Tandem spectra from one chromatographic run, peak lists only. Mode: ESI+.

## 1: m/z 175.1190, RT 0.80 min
mz = np.array([84.0450, 85.0511, 86.0032, 97.9946, 107.0015, 116.0051, 129.1044, 130.0498, 130.0865, 134.9561, 137.0024, 158.0823, 159.0862])
relInt = np.array([333, 31, 32, 84, 144, 193, 250, 147, 61, 54, 31, 999, 92])

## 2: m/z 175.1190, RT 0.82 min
mz = np.array([76.9980, 79.0214, 84.0452, 85.0456, 86.0035, 96.9612, 97.9947, 102.0555, 106.9997, 112.0769, 116.0074, 117.9349, 129.1018, 130.0509, 130.0900, 134.9551, 137.0009, 158.0825, 158.9579, 159.0844])
relInt = np.array([44, 37, 360, 30, 35, 42, 110, 42, 276, 33, 162, 39, 229, 164, 34, 105, 63, 999, 32, 105])

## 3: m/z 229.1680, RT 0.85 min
mz = np.array([70.0653, 124.0762, 132.9399, 136.9330, 142.0864, 143.0907, 150.9119, 150.9511, 151.9532, 152.9513, 158.0792, 169.9074, 170.0833, 180.9460, 189.9359, 191.9383, 210.9513])
relInt = np.array([90, 68, 70, 53, 706, 39, 71, 999, 53, 162, 190, 272, 156, 100, 65, 44, 62])

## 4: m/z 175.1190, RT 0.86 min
mz = np.array([79.0221, 84.0453, 85.0284, 86.0050, 96.9617, 97.9949, 107.0009, 107.9973, 116.0063, 117.9352, 129.1030, 130.0507, 130.0868, 130.1052, 133.9277, 134.9574, 137.0030, 147.0437, 158.0815, 158.9600, 159.0849])
relInt = np.array([46, 346, 52, 67, 72, 172, 297, 46, 361, 96, 248, 204, 64, 34, 30, 179, 141, 59, 999, 61, 93])

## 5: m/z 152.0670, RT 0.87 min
mz = np.array([70.9421, 72.9372, 110.0351, 111.9697, 113.9646, 114.9690, 125.0246, 135.0309, 136.0354])
relInt = np.array([33, 419, 147, 38, 999, 39, 43, 479, 66])

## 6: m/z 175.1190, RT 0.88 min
mz = np.array([70.0649, 79.0205, 84.0452, 86.0050, 96.9614, 97.9954, 107.0010, 107.9987, 113.9634, 114.9728, 116.0053, 117.0042, 117.9364, 129.1031, 130.0507, 130.1062, 134.9561, 137.0040, 140.0714, 147.0469, 149.0276, 158.0818, 158.9604])
relInt = np.array([35, 38, 350, 49, 114, 185, 354, 53, 50, 33, 393, 36, 93, 211, 131, 42, 196, 49, 33, 40, 38, 999, 52])

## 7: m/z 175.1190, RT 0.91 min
mz = np.array([61.0088, 67.9935, 84.0449, 86.0044, 96.9615, 97.9947, 98.9893, 107.0000, 107.9987, 108.9941, 111.0876, 116.0059, 116.9282, 117.9348, 129.1017, 130.0496, 130.0857, 134.9545, 136.9613, 137.0021, 147.0445, 149.0200, 158.0815, 158.9581, 159.0859])
relInt = np.array([37, 35, 242, 41, 145, 189, 32, 378, 69, 30, 39, 370, 45, 106, 253, 161, 127, 200, 32, 83, 102, 40, 999, 55, 105])

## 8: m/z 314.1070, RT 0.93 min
mz = np.array([97.0289, 136.0626, 137.0643, 143.0177, 161.0276, 164.0580, 178.0724, 179.0387, 296.0806])
relInt = np.array([394, 999, 75, 44, 34, 45, 33, 44, 83])

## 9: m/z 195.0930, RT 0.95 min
mz = np.array([72.9381, 100.9161, 110.0728, 113.9399, 113.9646, 114.9472, 115.9355, 118.9249, 132.9631, 133.9490, 134.9558, 135.0464, 135.9443, 136.9323, 138.0669, 139.0689])
relInt = np.array([75, 44, 45, 34, 143, 56, 38, 318, 35, 460, 197, 117, 36, 83, 999, 63])

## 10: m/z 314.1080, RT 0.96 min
mz = np.array([97.0285, 136.0623, 137.0639, 143.0161, 153.0190, 161.0289, 164.0568, 179.0379, 248.0801, 296.0835])
relInt = np.array([363, 999, 66, 42, 50, 34, 39, 53, 34, 80])

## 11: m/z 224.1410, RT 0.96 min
mz = np.array([58.0665, 60.0801, 79.0545, 93.0705, 94.0708, 97.9696, 101.9503, 119.0503, 121.0651, 133.9446, 137.9653, 138.9690, 141.9330, 141.9599, 148.9552, 153.9132, 161.9439, 165.0551, 166.0590, 167.9157, 178.9491, 180.0680])
relInt = np.array([61, 56, 102, 343, 38, 59, 84, 83, 381, 31, 37, 31, 47, 54, 30, 35, 30, 999, 163, 48, 30, 31])

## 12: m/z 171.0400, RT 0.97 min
mz = np.array([55.9341, 71.9302, 72.9383, 81.0337, 84.0455, 89.9408, 96.9610, 97.0283, 97.9617, 107.0120, 109.0295, 110.0336, 111.9866, 112.9560, 113.9614, 125.0242, 127.0396, 128.9508, 129.1020, 129.9560, 130.0508, 130.9676, 131.9319, 131.9486, 131.9689, 135.0090, 136.0156, 137.9869, 153.0190, 154.0228, 158.0566, 158.0816])
relInt = np.array([31, 167, 104, 146, 104, 788, 818, 49, 80, 220, 580, 41, 57, 999, 97, 325, 547, 561, 95, 69, 66, 877, 51, 42, 65, 49, 30, 50, 767, 96, 39, 400])

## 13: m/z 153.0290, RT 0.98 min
mz = np.array([70.9415, 70.9568, 72.9375, 79.0189, 107.0130, 113.9642, 125.0243, 126.0268, 143.0355])
relInt = np.array([35, 31, 474, 122, 87, 999, 565, 40, 38])

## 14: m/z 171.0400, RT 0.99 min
mz = np.array([71.9299, 72.9370, 81.0341, 84.0443, 89.9404, 96.9617, 107.0135, 109.0285, 110.0316, 112.9560, 113.9626, 125.0239, 127.0393, 128.0428, 128.9510, 129.1037, 130.9670, 135.0083, 153.0184, 154.0229, 158.0807])
relInt = np.array([63, 41, 143, 44, 410, 394, 287, 571, 32, 420, 51, 295, 536, 55, 266, 41, 485, 74, 999, 125, 176])

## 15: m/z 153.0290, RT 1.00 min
mz = np.array([72.9371, 79.0180, 97.0298, 107.0029, 107.0150, 111.9700, 113.9642, 114.9660, 125.0236, 126.0252, 143.0342])
relInt = np.array([587, 314, 55, 43, 85, 40, 915, 38, 999, 72, 34])

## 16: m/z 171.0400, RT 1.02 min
mz = np.array([71.9294, 72.9368, 81.0334, 84.0443, 89.9403, 96.9622, 107.0129, 109.0294, 110.0334, 112.9567, 113.9648, 125.0246, 127.0398, 128.0451, 128.9516, 130.9663, 135.0078, 153.0190, 154.0228, 158.0823])
relInt = np.array([56, 34, 166, 52, 271, 298, 353, 586, 72, 276, 30, 304, 497, 45, 180, 317, 85, 999, 61, 131])

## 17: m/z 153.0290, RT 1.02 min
mz = np.array([70.9427, 70.9573, 72.9376, 79.0185, 97.0289, 107.0132, 111.9696, 113.9641, 114.9682, 115.9633, 125.0239, 126.0279, 143.0350])
relInt = np.array([34, 51, 452, 265, 103, 122, 40, 946, 63, 32, 999, 55, 55])

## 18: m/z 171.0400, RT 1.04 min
mz = np.array([71.9290, 72.9364, 81.0337, 84.0461, 89.0725, 89.9402, 96.9618, 97.9626, 107.0128, 109.0292, 110.0335, 112.9561, 113.9615, 125.0239, 127.0394, 128.0466, 128.9510, 129.1033, 129.9514, 130.9673, 131.9296, 134.9993, 135.0076, 152.0730, 153.0185, 154.0214, 158.0815])
relInt = np.array([42, 81, 161, 90, 57, 519, 505, 50, 273, 597, 59, 575, 83, 259, 544, 41, 317, 50, 57, 620, 53, 42, 73, 36, 999, 100, 181])

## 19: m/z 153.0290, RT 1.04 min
mz = np.array([70.9571, 72.9374, 79.0194, 97.9936, 107.0127, 111.9713, 111.9865, 113.9642, 114.9646, 115.9651, 116.0051, 125.0238])
relInt = np.array([34, 546, 163, 32, 103, 35, 35, 999, 56, 38, 33, 581])

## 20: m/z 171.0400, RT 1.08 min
mz = np.array([71.9284, 72.0429, 72.9371, 81.0341, 84.0442, 89.9407, 96.9618, 97.9627, 107.0130, 108.0182, 109.0290, 112.9569, 113.9624, 125.0248, 127.0402, 128.9511, 129.1006, 129.9555, 130.9673, 131.9299, 135.0084, 153.0191, 154.0233, 158.0820])
relInt = np.array([74, 33, 39, 114, 52, 463, 399, 48, 344, 32, 584, 558, 71, 337, 477, 250, 36, 31, 508, 30, 90, 999, 74, 134])

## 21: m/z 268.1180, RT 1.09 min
mz = np.array([136.0623, 137.0644, 193.9511, 212.9073, 212.9967, 230.9185])
relInt = np.array([999, 59, 39, 38, 142, 71])

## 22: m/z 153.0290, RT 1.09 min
mz = np.array([72.9377, 79.0183, 97.0290, 107.0128, 110.0373, 111.9709, 113.9645, 114.9652, 115.9665, 116.0068, 125.0238, 126.0273, 136.0152])
relInt = np.array([603, 194, 59, 95, 33, 44, 999, 43, 40, 35, 678, 32, 36])

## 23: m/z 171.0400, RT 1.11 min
mz = np.array([69.0344, 71.9309, 72.9371, 79.0198, 81.0350, 84.0444, 89.9401, 96.9617, 97.9642, 107.0122, 109.0288, 110.0302, 112.9560, 113.9635, 114.9450, 125.0236, 127.0387, 128.0421, 128.9510, 129.1017, 129.9510, 130.9667, 131.9302, 131.9702, 135.0100, 153.0193, 154.0235, 158.0822])
relInt = np.array([40, 108, 69, 33, 110, 80, 642, 788, 68, 354, 604, 45, 775, 97, 30, 262, 592, 30, 518, 63, 86, 759, 63, 36, 71, 999, 73, 306])

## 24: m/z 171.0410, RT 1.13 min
mz = np.array([71.9292, 72.9363, 79.0188, 81.0342, 84.0449, 89.0711, 89.9407, 96.9617, 97.9614, 107.0142, 109.0294, 112.9565, 113.9599, 125.0244, 127.0391, 128.9523, 129.1005, 129.9540, 130.0480, 130.9664, 131.0101, 131.9293, 133.9485, 135.0096, 153.0187, 158.0820])
relInt = np.array([103, 76, 37, 50, 60, 55, 862, 771, 47, 133, 211, 999, 122, 97, 127, 464, 58, 110, 32, 875, 37, 85, 33, 35, 438, 208])

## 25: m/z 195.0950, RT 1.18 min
mz = np.array([72.9360, 100.9132, 110.0721, 113.9381, 113.9642, 114.9487, 115.9390, 118.9257, 133.9495, 134.9568, 135.0444, 136.9317, 138.0674, 139.0707])
relInt = np.array([87, 61, 96, 34, 181, 44, 77, 334, 472, 190, 173, 128, 999, 57])

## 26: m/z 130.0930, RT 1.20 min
mz = np.array([70.9378, 71.9296, 72.9377, 77.0395, 84.0471, 85.0291, 86.0330, 89.9416, 96.9611, 98.9607, 103.0539, 112.0769, 112.9560, 113.9651, 114.9660])
relInt = np.array([52, 57, 310, 63, 97, 999, 109, 136, 254, 57, 140, 209, 108, 268, 54])

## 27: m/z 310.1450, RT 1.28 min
mz = np.array([97.0283, 120.0819, 127.0395, 132.0818, 143.0587, 161.0691, 162.0915, 165.0190, 166.0869, 167.0918, 178.0878, 228.1009, 230.9182, 244.0960, 246.1125, 247.1245, 249.0379, 264.1239, 265.1264, 267.0504, 277.0289, 292.1187, 293.1197, 294.1225, 295.0420])
relInt = np.array([67, 244, 102, 163, 69, 72, 34, 121, 397, 31, 229, 36, 43, 138, 157, 32, 55, 683, 135, 59, 49, 999, 162, 34, 33])

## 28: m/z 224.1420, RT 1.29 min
mz = np.array([58.0660, 79.0542, 93.0700, 97.9677, 101.9498, 119.0479, 121.0648, 122.0700, 137.9654, 165.0560, 165.9144, 166.0575, 167.0659, 167.9158])
relInt = np.array([32, 99, 277, 68, 33, 56, 327, 51, 31, 999, 52, 110, 37, 55])

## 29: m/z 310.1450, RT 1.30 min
mz = np.array([97.0297, 120.0818, 127.0393, 132.0826, 143.0577, 144.0837, 161.0703, 165.0214, 166.0871, 167.0910, 178.0876, 198.0914, 204.1012, 230.9216, 233.0502, 244.0975, 246.1142, 247.1153, 264.1234, 265.1246, 282.1385, 292.1187, 293.1220, 294.1282])
relInt = np.array([82, 236, 100, 168, 81, 49, 89, 34, 399, 50, 149, 43, 34, 56, 32, 181, 152, 49, 564, 78, 34, 999, 154, 53])

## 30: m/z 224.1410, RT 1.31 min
mz = np.array([79.0547, 93.0712, 97.9718, 121.0654, 165.0554, 165.9124, 166.0598, 183.9494])
relInt = np.array([51, 228, 54, 242, 999, 31, 81, 33])

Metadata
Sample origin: Camellia sinensis
Study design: Interlaboratory comparison of untargeted mass spectrometry data on green tea samples. Tea samples were each analysed in triplicate to assess sources of variability between labs and instruments.
Material: green tea
Dataset: Interlaboratory Comparison of Untargeted Mass Spectrometry Data Uncovers Underlying Causes for Variability
Keywords: natural products, green tea, comparison
Accession: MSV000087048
